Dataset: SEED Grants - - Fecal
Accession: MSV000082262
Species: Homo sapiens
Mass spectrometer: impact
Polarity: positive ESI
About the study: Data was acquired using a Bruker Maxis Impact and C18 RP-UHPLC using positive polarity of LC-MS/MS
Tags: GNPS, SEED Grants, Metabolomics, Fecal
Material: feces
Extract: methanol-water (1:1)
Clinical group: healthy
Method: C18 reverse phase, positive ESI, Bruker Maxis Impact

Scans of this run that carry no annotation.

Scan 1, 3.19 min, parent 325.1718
strong [>10%]:
126.090	136.074	137.059	164.070	182.080	305.134	323.144
weak [<10%]:
83.085	132.080	165.071

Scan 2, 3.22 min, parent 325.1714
strong [>10%]:
83.084	126.090	136.074	137.059	164.069	165.053	182.080	305.134	323.143
weak [<10%]:
307.146

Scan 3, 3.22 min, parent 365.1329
strong [>10%]:
105.034	159.116	167.069	251.083	349.160	349.204	351.216	363.137	363.180	365.138

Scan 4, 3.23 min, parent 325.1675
strong [>10%]:
83.085	126.090	136.074	137.058	164.070	165.054	182.080	305.134	323.143	323.185

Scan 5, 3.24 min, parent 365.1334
strong [>10%]:
159.114	167.068	203.142	251.088	345.179	349.156	349.206	363.138	363.172	365.137

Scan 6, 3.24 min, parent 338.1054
strong [>10%]:
136.075	167.069	181.046	215.048	249.112	304.186	321.214	322.197	333.088	338.109

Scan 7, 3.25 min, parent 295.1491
strong [>10%]:
91.053	177.135	181.052	215.020	229.035	247.083	261.193	279.205	293.135	295.149

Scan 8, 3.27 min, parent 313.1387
strong [>10%]:
105.032	149.059	151.038	161.063	181.046	251.079	291.126	293.183	311.192	313.140

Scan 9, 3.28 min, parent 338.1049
strong [>10%]:
98.974	151.037	167.070	181.048	187.076	196.096	219.097	225.106	249.111	338.107

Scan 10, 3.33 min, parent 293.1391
strong [>10%]:
105.031	151.069	163.028	179.001	185.082	197.010	207.053	215.021	277.194	291.119

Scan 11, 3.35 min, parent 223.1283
strong [>10%]:
81.069	105.034	109.099	123.078	142.065	145.018	151.069	185.047	203.058	223.129

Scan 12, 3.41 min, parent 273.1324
strong [>10%]:
142.064	151.069	160.074	185.046	189.041	203.058	227.057	245.068	263.077
weak [<10%]:
133.057
